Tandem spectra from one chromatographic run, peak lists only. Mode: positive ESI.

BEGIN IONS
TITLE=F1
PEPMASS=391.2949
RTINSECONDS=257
121.0274 343
149.0253 999
186.0362 460
218.1003 431
249.0899 558
260.8577 401
273.1273 450
294.0075 460
313.8593 392
389.2524 470
END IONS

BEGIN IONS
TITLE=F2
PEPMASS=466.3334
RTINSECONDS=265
145.0998 387
158.0822 604
177.1292 357
199.1472 327
227.1403 370
243.1718 378
319.2408 463
337.2535 999
338.2579 408
412.2879 553
END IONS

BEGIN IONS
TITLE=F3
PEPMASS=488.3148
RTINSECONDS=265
238.0593 483
291.1534 483
320.9283 703
368.8890 461
390.3589 560
393.8428 571
410.8389 780
428.8491 999
470.2811 494
471.2852 439
END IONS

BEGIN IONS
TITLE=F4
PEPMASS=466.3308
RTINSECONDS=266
107.0855 339
158.0814 399
213.1652 266
227.1434 326
319.2429 622
337.2482 999
338.2551 647
412.2842 772
413.2855 489
464.2608 412
END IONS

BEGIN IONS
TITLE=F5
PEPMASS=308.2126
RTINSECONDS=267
161.0592 357
178.9008 279
190.9323 344
197.1162 285
205.8378 292
210.1264 999
211.1247 292
211.1487 357
228.9271 357
274.1604 285
END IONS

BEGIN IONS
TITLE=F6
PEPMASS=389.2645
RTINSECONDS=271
118.1220 562
149.0210 999
206.1040 512
230.9317 637
260.9156 612
266.9134 549
289.9909 599
300.0446 549
320.8905 575
368.8830 599
END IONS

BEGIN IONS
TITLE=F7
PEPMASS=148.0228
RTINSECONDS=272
106.0646 999
116.0352 158
119.0627 400
END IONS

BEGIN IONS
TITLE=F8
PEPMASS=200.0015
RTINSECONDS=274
95.9498 279
116.9748 329
138.9548 329
140.9579 602
143.9873 298
154.9895 304
156.9630 447
161.0389 292
174.9674 999
194.9923 298
END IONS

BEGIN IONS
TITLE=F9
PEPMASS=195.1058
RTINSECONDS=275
104.9031 343
120.9570 354
134.9446 999
138.9559 427
141.0363 333
174.9402 385
174.9760 749
175.0008 437
181.0688 385
193.0723 458
END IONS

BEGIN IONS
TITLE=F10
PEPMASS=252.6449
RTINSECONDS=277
118.0286 426
133.1006 342
145.1048 321
149.9834 314
173.9152 405
200.9217 356
212.9252 307
234.9498 999
235.9454 524
237.1086 293
END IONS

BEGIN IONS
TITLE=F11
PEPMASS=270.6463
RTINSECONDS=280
119.0907 786
122.0673 835
123.1162 868
170.0809 999
183.0078 720
194.9076 982
206.9216 802
216.9169 934
231.1484 917
244.0950 852
END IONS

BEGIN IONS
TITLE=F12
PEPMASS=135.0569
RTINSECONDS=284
97.9312 408
103.9536 634
118.9258 419
120.0920 440
121.0893 999
127.9710 666
END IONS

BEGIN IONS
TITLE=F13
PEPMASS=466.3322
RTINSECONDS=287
158.0816 244
159.1176 303
187.1476 308
213.1624 400
227.1418 273
227.1773 311
319.2419 417
337.2531 999
412.2855 672
413.2870 350
END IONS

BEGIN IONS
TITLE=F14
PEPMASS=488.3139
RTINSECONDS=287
264.0301 500
279.2128 362
282.1906 379
334.3302 482
350.9445 370
402.9611 387
413.2645 999
418.3556 465
428.8421 379
450.8594 362
END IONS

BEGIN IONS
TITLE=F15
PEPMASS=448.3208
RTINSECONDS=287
203.1003 856
261.1082 785
267.1309 892
272.2002 874
323.3692 874
350.0465 874
363.1707 767
377.3325 999
421.9294 892
448.3198 981
END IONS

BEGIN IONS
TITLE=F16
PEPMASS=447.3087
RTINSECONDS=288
157.1007 515
203.0917 515
244.1773 575
251.1766 999
289.1573 424
308.8264 454
330.8818 535
340.8357 434
347.8492 414
356.0112 555
END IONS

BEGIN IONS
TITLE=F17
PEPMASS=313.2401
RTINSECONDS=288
184.1098 984
185.1159 872
186.9030 388
198.1255 999
201.9701 404
212.0957 404
249.2184 388
257.7134 420
260.9185 365
268.2067 508
END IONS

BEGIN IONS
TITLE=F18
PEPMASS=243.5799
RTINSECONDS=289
121.1083 484
140.1411 999
141.1525 515
142.9553 526
147.0825 463
164.9804 547
170.9543 484
181.9809 558
194.9189 558
195.0134 536
END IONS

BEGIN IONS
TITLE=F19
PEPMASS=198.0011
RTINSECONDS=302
115.1575 323
120.9522 999
122.9514 383
135.8263 308
138.9505 796
140.9498 308
156.9594 924
158.9686 496
174.9775 984
175.9819 308
END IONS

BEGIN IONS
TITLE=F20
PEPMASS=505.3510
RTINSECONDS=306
143.0695 686
280.1479 686
321.1537 611
329.0378 656
345.1741 656
346.3547 656
390.9460 626
430.2898 626
451.2311 611
486.2540 999
END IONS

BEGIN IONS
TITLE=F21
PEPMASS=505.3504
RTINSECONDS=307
184.0676 792
253.1012 962
304.8936 735
387.0638 942
400.7825 999
423.0175 848
424.9805 773
453.2714 999
476.1859 942
503.2623 942
END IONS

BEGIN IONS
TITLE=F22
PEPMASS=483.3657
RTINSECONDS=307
158.0887 354
227.1452 335
249.1524 342
319.2377 580
337.2496 999
338.2563 690
351.4032 329
380.8977 329
412.2824 831
413.2826 419
END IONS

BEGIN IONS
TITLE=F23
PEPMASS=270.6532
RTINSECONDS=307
107.0835 999
116.9372 606
153.0853 571
161.1301 880
177.0979 571
184.1135 583
226.1158 571
228.0128 619
235.1210 630
244.1260 595
END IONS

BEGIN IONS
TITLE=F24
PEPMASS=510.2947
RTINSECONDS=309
174.9854 565
282.0770 494
375.0935 444
419.0602 484
456.2541 494
457.2464 474
474.2615 999
476.2425 484
476.2773 515
507.3696 444
END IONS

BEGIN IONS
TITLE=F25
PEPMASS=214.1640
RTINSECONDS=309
100.0719 789
122.0542 771
128.0633 841
136.1189 806
141.0697 999
142.9553 806
148.9422 771
171.1054 841
185.1327 823
201.1619 894
END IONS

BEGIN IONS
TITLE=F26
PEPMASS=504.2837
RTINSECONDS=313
284.1704 999
294.8750 810
349.2357 620
370.3026 723
380.6847 741
391.2734 689
429.3828 775
434.8150 723
446.2838 654
486.2496 672
END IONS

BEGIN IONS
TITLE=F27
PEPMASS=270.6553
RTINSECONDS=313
128.0635 833
150.0350 796
165.0957 980
182.0724 851
192.1006 814
215.8429 833
226.1566 925
236.1143 777
244.1276 999
245.8151 777
END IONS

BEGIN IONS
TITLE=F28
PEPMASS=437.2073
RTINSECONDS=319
183.0728 427
201.0831 999
211.1029 379
219.0924 387
256.8582 419
314.9534 362
321.0206 459
323.1942 346
341.9099 467
390.8129 354
END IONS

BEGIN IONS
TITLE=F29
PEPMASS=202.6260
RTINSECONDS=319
116.9525 405
117.0730 462
124.0125 434
125.9684 443
137.0984 424
159.9728 481
168.0807 443
183.0688 434
200.9815 509
201.0763 999
END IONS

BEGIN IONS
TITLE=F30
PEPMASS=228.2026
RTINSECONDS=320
96.9469 418
109.0986 377
117.8797 377
123.1186 426
171.1013 999
172.1029 991
174.9828 344
184.1123 745
194.9078 336
201.0829 344
END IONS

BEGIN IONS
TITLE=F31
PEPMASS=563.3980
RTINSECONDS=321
117.0923 650
163.1068 618
208.1576 682
234.0938 602
283.0156 999
284.0225 808
311.1393 698
378.3347 745
418.0342 714
521.9810 698
END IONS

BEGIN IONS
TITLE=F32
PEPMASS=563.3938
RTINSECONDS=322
193.1223 540
230.0519 527
247.0957 567
261.1498 581
283.0180 999
352.2169 581
387.0518 743
420.1852 581
472.4796 743
527.9498 567
END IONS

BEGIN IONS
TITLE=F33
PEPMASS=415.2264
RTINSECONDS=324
119.0849 999
183.0642 749
201.0759 458
243.1442 468
263.2637 583
264.2658 458
264.8906 468
298.9001 489
322.9928 624
328.9482 458
END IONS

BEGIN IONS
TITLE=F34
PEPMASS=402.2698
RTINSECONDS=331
126.0353 689
132.0787 495
231.1402 534
262.2496 466
286.2070 437
287.1033 524
318.8718 446
321.3681 543
332.0451 514
350.0429 999
END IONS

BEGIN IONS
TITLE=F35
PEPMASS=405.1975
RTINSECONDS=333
231.2098 329
245.2348 383
262.2495 664
275.1142 363
298.8974 390
302.9889 356
332.0387 472
350.0412 999
352.1090 424
403.2222 465
END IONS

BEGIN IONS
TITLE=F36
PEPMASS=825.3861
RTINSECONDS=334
263.2514 366
290.2483 401
366.0399 642
384.0390 571
528.0854 999
575.9950 446
645.3007 401
647.3044 357
670.7405 366
690.3561 446
END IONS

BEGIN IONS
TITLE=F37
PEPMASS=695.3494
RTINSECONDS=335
335.1973 542
336.8463 571
430.2658 471
437.1821 999
438.1915 500
453.1576 457
454.1538 542
483.2879 500
485.8334 500
656.8699 485
END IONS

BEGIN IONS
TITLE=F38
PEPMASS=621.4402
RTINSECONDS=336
216.9259 404
266.1202 404
270.1582 444
286.9818 414
437.1950 999
458.4218 414
467.8233 535
500.5602 444
540.4393 555
615.8743 535
END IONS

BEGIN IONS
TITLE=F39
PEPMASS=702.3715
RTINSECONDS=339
121.1020 309
211.1292 309
262.2552 577
285.2139 658
437.1922 926
438.1934 999
514.8989 349
577.8605 349
641.8130 341
700.3645 349
END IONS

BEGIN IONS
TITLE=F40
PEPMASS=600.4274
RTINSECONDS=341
117.0905 427
311.1496 401
337.1893 384
342.0418 376
382.8268 376
430.8928 435
437.1973 717
438.1908 999
582.3491 401
583.3993 538
END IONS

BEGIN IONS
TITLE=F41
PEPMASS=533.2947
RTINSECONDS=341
211.1517 596
263.2512 742
302.9678 886
323.9527 693
330.2484 628
353.1514 999
374.8890 709
397.1647 628
452.8434 709
468.7664 757
END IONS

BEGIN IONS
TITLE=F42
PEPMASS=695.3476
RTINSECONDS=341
105.0685 799
163.0660 727
353.2748 818
438.2043 908
463.2796 872
513.0789 999
534.9240 818
620.0647 818
634.0495 818
691.3546 944
END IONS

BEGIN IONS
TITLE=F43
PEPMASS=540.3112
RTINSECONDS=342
133.0983 205
161.1376 233
171.1182 219
204.1852 205
219.2124 233
236.1517 281
262.2520 999
263.2631 328
281.2685 200
436.9626 200
END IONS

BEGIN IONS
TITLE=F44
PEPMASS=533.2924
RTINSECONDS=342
60.0681 999
235.1271 795
239.1175 856
258.1193 836
264.1723 816
372.4460 999
383.1851 877
390.9818 999
420.1119 836
505.2958 898
END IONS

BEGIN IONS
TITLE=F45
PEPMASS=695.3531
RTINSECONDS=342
195.1050 310
293.1374 295
358.1624 386
437.1974 999
438.2033 326
470.9969 326
505.4658 303
566.3148 409
572.2318 318
602.0873 371
END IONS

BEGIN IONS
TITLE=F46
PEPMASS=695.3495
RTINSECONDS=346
121.0995 525
231.2005 515
279.1063 556
299.1897 505
321.0397 536
356.1350 628
437.1896 999
438.1877 577
571.8367 680
632.8974 587
END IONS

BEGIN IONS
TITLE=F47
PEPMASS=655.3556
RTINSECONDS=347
121.0623 381
147.1211 372
257.1832 423
277.1811 339
342.9517 381
413.4765 466
437.1870 999
491.0629 339
517.8825 330
519.8320 372
END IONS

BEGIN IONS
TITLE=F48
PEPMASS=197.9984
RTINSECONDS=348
94.9583 318
116.9286 303
119.0495 379
122.9555 409
138.9539 560
139.9656 386
140.9620 500
156.9615 999
174.9707 772
187.0663 371
END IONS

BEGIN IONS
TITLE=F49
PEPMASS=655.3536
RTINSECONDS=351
109.0324 313
123.0831 337
157.0931 313
162.1371 319
169.0933 290
237.1762 331
306.8985 290
313.2666 301
437.1942 999
438.1931 408
END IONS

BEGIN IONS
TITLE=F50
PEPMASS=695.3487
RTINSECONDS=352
97.0664 599
191.1387 435
347.0884 470
437.2021 999
438.1865 470
439.1995 635
463.1039 552
479.5838 482
482.5173 658
674.3579 458
END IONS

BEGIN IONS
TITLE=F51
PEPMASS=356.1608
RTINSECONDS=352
133.0984 388
149.0684 413
217.1163 396
228.0656 454
275.1289 429
277.1429 999
278.0697 413
311.0670 512
332.1754 429
348.1460 405
END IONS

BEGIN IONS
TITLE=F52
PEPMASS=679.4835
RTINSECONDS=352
146.0968 417
147.1259 426
149.1340 382
163.1473 999
241.1623 347
261.2165 417
275.0379 356
335.2575 365
404.9650 417
437.1982 895
END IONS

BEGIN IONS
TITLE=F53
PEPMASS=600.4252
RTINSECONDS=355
104.1085 472
299.0709 459
313.0271 310
434.8846 316
437.1921 416
457.9528 316
462.6841 292
542.7780 285
582.4053 999
584.3928 279
END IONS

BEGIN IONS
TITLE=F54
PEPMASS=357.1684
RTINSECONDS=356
185.0353 337
191.0395 564
195.0977 619
200.0430 331
219.0482 355
222.0828 337
228.0566 539
276.1271 999
278.1524 362
321.0464 386
END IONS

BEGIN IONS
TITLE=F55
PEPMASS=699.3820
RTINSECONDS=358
97.0330 243
285.2195 231
377.2588 300
436.9828 306
437.1906 999
461.3447 266
475.1911 248
552.7552 335
562.6492 335
697.3391 266
END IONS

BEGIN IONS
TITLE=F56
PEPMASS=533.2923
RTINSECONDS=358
83.9237 735
104.1056 735
157.1004 754
247.1298 754
252.0854 980
270.2101 791
313.1042 772
384.8617 811
404.9557 886
408.8187 999
END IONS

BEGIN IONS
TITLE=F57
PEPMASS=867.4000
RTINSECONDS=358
279.1890 244
437.1910 205
453.1651 999
454.1667 272
456.1694 200
655.7054 216
671.8940 272
696.6808 211
712.5513 244
719.3200 200
END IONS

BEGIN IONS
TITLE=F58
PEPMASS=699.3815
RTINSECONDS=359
117.0685 214
158.9671 224
239.1636 214
339.2390 229
359.2668 205
411.3342 219
437.1863 999
506.7239 219
615.3208 224
696.3192 210
END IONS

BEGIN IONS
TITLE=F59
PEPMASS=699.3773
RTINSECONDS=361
163.0660 275
315.3096 263
372.2384 269
390.0294 329
437.1915 999
439.7544 263
529.8218 263
565.3062 269
616.4221 281
618.7171 275
END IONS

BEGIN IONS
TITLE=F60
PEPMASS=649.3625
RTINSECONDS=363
131.0811 118
135.0043 115
152.9869 123
339.1917 123
399.1230 132
436.9380 115
437.1929 999
438.1978 415
469.6636 126
523.8152 129
END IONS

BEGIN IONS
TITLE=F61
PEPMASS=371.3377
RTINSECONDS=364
139.0770 214
152.0111 238
157.0060 234
191.0295 255
211.2184 255
220.9990 230
268.2628 999
269.2693 337
292.8821 206
297.9072 226
END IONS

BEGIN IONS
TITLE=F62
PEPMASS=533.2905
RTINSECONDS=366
123.0808 806
149.1339 754
171.1128 789
275.1193 754
278.2023 824
289.1400 999
365.1453 912
368.8705 824
377.7922 964
447.9559 789
END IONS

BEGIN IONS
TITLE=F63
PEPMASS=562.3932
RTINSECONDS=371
104.0834 293
104.1061 999
121.1061 377
132.1002 461
252.1427 544
293.1477 311
375.4095 341
444.8488 365
505.2259 389
559.3220 305
END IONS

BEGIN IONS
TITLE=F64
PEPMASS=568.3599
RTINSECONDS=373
184.0727 999
185.0776 356
226.9519 308
291.2061 363
294.8995 315
322.9123 335
344.9832 335
394.9916 308
506.2422 335
507.2421 445
END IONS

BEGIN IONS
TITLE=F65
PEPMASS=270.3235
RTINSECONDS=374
98.9828 541
112.0017 494
130.9264 458
156.1819 517
158.1890 987
159.1934 999
161.1330 470
166.9269 505
183.9358 623
229.0123 470
END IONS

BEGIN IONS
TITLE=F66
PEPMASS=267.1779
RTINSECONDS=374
98.9835 999
130.9014 144
131.0130 179
134.1065 154
144.1074 158
156.1719 161
158.1919 217
177.0666 175
201.9875 140
219.0952 151
END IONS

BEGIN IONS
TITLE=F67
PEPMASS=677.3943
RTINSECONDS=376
97.0999 903
109.0971 807
169.1507 979
263.2379 999
277.0788 768
392.3449 922
459.7144 749
527.0684 845
536.0809 884
550.7325 922
END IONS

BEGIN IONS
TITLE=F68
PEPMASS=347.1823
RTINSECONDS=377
114.0626 905
203.0239 687
219.0521 812
229.0572 702
231.7793 812
266.1426 921
275.1523 796
291.1511 921
299.2452 780
299.9101 999
END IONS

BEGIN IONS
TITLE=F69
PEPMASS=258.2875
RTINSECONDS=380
127.0381 474
143.0813 484
154.9401 474
169.8214 535
171.0999 737
172.1064 555
172.9611 494
184.1098 797
256.2029 999
256.2972 726
END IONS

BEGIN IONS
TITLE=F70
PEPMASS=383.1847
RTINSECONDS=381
156.0350 448
209.1895 480
215.0156 574
221.1191 559
244.1136 440
293.0613 614
293.1474 897
302.1447 999
311.0616 606
367.1990 472
END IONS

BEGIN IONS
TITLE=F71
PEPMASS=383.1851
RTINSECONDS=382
171.1106 418
175.1514 411
199.0280 418
221.0406 418
291.1001 432
302.1509 999
330.9111 446
357.9067 411
367.1996 482
383.1869 574
END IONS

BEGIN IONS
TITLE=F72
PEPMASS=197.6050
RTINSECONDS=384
106.9904 383
107.0858 397
119.0866 326
138.0687 758
145.0822 432
156.0789 680
165.0575 376
174.9722 999
177.0851 369
192.9790 333
END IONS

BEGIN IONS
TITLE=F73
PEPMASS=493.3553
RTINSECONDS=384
59.0636 326
164.9169 313
184.0728 999
184.1032 394
205.0711 340
236.1481 836
306.1398 421
341.1231 313
366.1856 306
491.3817 340
END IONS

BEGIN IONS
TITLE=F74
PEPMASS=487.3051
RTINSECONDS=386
126.0309 843
146.9788 862
205.0879 843
218.1207 882
249.1338 843
369.0700 999
428.8465 921
431.8069 804
446.8958 804
469.2108 901
END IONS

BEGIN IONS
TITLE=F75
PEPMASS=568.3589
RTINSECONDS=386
104.1068 410
105.1094 102
146.9861 105
184.0737 999
258.1149 169
259.1149 196
312.1443 105
315.1898 105
507.2476 412
508.2564 134
END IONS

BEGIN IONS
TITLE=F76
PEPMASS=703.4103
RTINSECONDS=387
109.1011 660
134.9997 961
143.9327 735
203.1883 772
239.1207 697
391.1943 678
448.2474 791
465.2527 772
507.2398 716
585.2220 999
END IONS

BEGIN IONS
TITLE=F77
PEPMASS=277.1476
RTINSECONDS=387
107.0857 439
136.9277 473
147.0271 456
148.0473 439
149.0195 999
201.0830 500
216.9361 568
228.9155 413
233.1811 500
249.0803 422
END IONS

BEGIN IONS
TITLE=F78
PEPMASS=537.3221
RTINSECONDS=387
104.1058 727
119.0891 848
133.0931 954
211.1490 711
291.1747 772
294.9636 742
376.2741 727
393.0743 999
447.8556 727
471.8486 711
END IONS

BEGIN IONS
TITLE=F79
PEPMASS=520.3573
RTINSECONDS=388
104.1045 292
180.0903 204
184.0704 999
245.1536 278
265.2549 285
309.1553 239
431.2733 345
459.2491 369
460.2646 193
517.2060 200
END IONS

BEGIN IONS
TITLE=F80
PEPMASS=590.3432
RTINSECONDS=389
104.1047 346
164.0792 200
309.1273 231
347.1851 200
363.2189 231
451.3159 204
531.2464 999
532.2514 249
533.2526 240
590.3390 213
END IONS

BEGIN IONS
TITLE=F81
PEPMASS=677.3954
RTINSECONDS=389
149.0271 796
149.0951 796
226.9530 880
290.0513 813
310.1743 813
348.1795 813
357.3416 796
381.2045 999
549.5878 863
559.7408 863
END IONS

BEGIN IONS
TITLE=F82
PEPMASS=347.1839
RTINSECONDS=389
131.0028 539
147.0269 539
156.0349 635
215.0216 539
237.0598 408
257.1452 408
289.1513 737
293.0474 539
311.0631 999
316.9127 430
END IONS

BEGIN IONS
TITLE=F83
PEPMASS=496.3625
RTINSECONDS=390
104.1088 341
109.1047 133
124.8382 131
184.0739 999
236.1482 162
240.2382 153
313.2678 379
349.1678 266
478.3411 259
496.3647 184
END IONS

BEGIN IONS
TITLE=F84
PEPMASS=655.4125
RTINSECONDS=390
109.1010 287
145.0483 280
163.0588 274
239.2350 860
240.2378 551
313.2724 999
314.2685 270
331.2802 442
390.2946 303
531.2548 211
END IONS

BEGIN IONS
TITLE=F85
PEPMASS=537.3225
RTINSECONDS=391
104.1085 999
129.0732 416
161.1329 401
195.0025 386
229.1355 424
275.1587 500
289.1537 848
337.7127 446
369.4528 401
435.0350 401
END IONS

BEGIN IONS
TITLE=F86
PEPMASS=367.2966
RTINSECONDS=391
98.9859 342
99.0810 268
114.0903 264
123.0768 277
153.1274 372
169.1196 238
179.1431 999
258.2796 255
303.2820 246
350.2779 311
END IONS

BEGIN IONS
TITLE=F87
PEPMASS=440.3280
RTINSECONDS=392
84.0608 133
96.0847 130
112.9938 133
142.0266 139
257.0114 139
266.2818 999
267.2863 320
268.2874 136
284.2950 172
379.3501 139
END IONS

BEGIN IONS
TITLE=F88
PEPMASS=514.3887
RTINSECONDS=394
135.1152 937
149.1316 718
182.1688 906
219.0503 781
242.2844 859
243.1104 734
263.0994 827
337.2733 999
340.0900 874
424.2422 983
END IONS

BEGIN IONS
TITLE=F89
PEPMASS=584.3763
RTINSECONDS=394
135.1245 487
198.0602 495
236.1444 420
252.0636 420
281.1683 445
319.1808 453
518.3193 420
525.2859 999
525.3281 453
550.2646 403
END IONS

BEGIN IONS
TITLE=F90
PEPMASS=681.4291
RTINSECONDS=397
145.0525 207
171.1422 250
213.1905 207
247.2416 220
265.2498 999
339.2896 927
340.2892 406
357.3052 220
358.2933 220
411.1258 220
END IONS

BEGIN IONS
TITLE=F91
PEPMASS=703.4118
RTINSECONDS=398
104.1071 999
105.1098 482
185.1313 551
303.2084 563
324.0367 471
328.2169 471
391.2904 471
397.8096 597
443.0853 631
445.2708 471
END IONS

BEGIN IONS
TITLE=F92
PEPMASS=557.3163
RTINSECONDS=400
112.9199 269
221.2315 326
239.2396 832
240.2372 290
257.2399 233
258.2512 233
261.0381 290
313.2738 999
406.7306 238
423.2398 255
END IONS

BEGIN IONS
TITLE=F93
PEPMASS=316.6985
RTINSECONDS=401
106.0875 830
111.0830 931
171.1185 762
184.0724 999
184.9888 779
210.9555 762
211.0335 813
214.1881 779
235.0606 880
314.2086 762
END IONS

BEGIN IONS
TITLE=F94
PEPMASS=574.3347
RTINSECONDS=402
104.1106 366
106.0504 243
109.1033 218
155.0154 275
184.0734 933
389.3058 999
391.3285 226
445.2635 662
446.2674 243
572.3615 234
END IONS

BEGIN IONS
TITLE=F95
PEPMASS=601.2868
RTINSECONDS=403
208.0027 963
235.1274 800
241.0143 781
245.0167 800
309.2046 781
319.0070 872
371.2413 817
482.3848 999
483.3797 872
553.8054 872
END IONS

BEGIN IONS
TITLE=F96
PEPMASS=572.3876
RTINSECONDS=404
104.1082 805
147.1177 284
184.0726 999
217.1901 229
239.2345 270
302.1444 225
313.2723 284
389.3054 683
515.3157 264
554.3604 243
END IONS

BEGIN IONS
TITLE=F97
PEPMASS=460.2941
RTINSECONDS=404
176.9930 999
195.0054 565
225.0744 579
233.0842 736
260.9575 749
342.2562 946
343.2611 749
361.2055 579
379.1369 552
414.1980 565
END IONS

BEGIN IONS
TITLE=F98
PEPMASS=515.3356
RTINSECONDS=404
94.0954 753
116.1067 958
137.0961 630
149.1319 999
191.0649 643
221.1088 657
237.1124 643
307.0527 643
429.3031 684
439.2505 657
END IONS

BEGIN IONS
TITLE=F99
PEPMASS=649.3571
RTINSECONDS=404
205.0625 221
272.9465 269
322.1361 226
371.9821 245
373.2422 240
388.2989 221
389.3026 999
390.2857 351
392.3277 221
434.2177 255
END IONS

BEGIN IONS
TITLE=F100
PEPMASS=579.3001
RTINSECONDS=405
212.9887 80
230.9992 86
249.0066 138
341.0448 95
353.2656 999
354.2695 249
355.2686 86
395.2812 174
445.2703 83
576.3965 74
END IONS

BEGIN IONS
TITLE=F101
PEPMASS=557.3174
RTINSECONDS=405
95.0826 148
109.0999 151
139.1452 144
239.2360 806
240.2394 157
257.2437 128
313.2745 999
314.2759 298
315.2799 97
331.2860 130
END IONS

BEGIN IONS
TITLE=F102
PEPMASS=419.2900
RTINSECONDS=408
124.9918 613
147.0319 628
183.1912 642
221.0464 656
260.8126 699
326.8324 613
332.1686 742
339.1038 856
417.2004 999
417.3022 685
END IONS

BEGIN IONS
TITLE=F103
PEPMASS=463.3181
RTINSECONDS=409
97.0254 749
171.1314 749
265.1472 796
305.9409 765
333.1923 749
374.9550 765
375.8998 734
377.1918 749
390.2935 734
437.1876 999
END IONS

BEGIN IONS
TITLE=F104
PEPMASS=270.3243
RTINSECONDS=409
104.1059 999
112.9890 526
133.0688 358
156.0896 358
156.9744 610
172.1092 587
184.1164 587
196.1130 336
208.0729 450
216.9730 351
END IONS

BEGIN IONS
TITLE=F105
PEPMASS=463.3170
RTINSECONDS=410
95.0864 729
135.0853 856
168.0729 999
186.0863 713
243.1338 745
295.9045 729
302.8297 777
307.0943 729
383.1490 713
402.1788 935
END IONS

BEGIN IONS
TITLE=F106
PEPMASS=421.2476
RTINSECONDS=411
126.0352 246
141.0874 364
155.0701 205
171.0063 201
203.0495 217
221.0481 184
321.1365 557
322.1461 201
389.2600 266
419.2746 999
END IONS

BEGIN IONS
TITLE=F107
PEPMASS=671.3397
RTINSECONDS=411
130.9807 386
176.9946 368
270.2334 368
283.0196 999
319.2271 412
357.1912 386
391.3475 377
392.2993 386
429.2914 719
491.2441 815
END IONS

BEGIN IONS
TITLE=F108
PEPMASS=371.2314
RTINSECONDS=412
121.0688 509
149.1262 463
176.0374 490
215.1471 527
233.1870 454
237.0997 500
266.9552 463
268.2608 654
283.2595 663
324.3273 999
END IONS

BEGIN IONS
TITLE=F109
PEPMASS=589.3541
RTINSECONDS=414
137.0609 478
178.1165 467
181.7768 532
227.0071 576
235.1362 586
298.2574 478
319.1634 999
331.2221 510
337.0870 489
435.2086 467
END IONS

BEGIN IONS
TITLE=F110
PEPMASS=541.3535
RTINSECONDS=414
142.1260 383
165.0281 999
175.0222 353
197.0112 338
199.0334 338
271.2388 383
311.1426 353
329.2076 375
523.3730 338
538.3376 338
END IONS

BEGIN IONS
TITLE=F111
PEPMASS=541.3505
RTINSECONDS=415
133.0917 999
140.9658 789
287.1371 824
339.1880 929
418.3354 859
420.1856 859
451.4979 824
471.3040 771
478.8828 771
493.7175 947
END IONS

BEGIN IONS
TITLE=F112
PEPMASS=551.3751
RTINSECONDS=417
174.1166 674
184.0736 999
198.0127 674
258.2729 550
264.9592 575
283.2310 662
338.0965 674
471.7491 550
526.8304 562
548.3898 562
END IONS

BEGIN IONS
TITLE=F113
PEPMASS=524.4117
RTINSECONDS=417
106.0531 198
109.0616 176
147.0294 158
184.0704 244
236.1468 368
237.1501 254
292.8718 161
341.3026 999
342.3046 244
506.3826 328
END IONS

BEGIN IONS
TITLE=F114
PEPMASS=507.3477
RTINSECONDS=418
206.9706 803
216.9202 835
233.1296 917
239.2335 753
270.3170 835
272.0297 770
279.2131 770
293.1889 934
420.6511 885
505.3187 999
END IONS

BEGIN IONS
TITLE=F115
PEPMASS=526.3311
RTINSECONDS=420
184.0748 659
203.1058 312
271.1043 284
323.1579 352
341.3056 999
342.3040 346
354.3043 449
361.0118 375
522.8312 335
524.3933 290
END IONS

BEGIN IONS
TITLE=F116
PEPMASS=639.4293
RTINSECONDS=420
107.1103 980
181.0852 773
250.1870 924
289.1490 980
307.1532 943
381.1618 867
395.1839 810
513.3043 773
513.7283 999
595.3131 848
END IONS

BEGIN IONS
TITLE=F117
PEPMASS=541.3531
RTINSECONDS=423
112.0520 745
135.0019 830
135.1129 745
165.0545 999
165.9251 830
191.1085 779
270.3123 745
431.1574 728
466.6702 813
539.3284 846
END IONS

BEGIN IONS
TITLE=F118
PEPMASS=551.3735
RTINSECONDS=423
111.0766 265
270.3145 999
301.1327 513
346.1178 287
371.2639 298
379.2680 259
417.1595 237
431.8726 293
526.6931 270
549.3062 259
END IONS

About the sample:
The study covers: Acropora, Porites
Instrument: maXis
Preparation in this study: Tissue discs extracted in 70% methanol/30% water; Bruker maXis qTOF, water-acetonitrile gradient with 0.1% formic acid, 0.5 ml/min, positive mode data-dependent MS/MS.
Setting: Flint island
Transect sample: C
Extract: 70% methanol
Method: maXis qTOF positive mode
Material: coral or algae tissue disc
Dataset: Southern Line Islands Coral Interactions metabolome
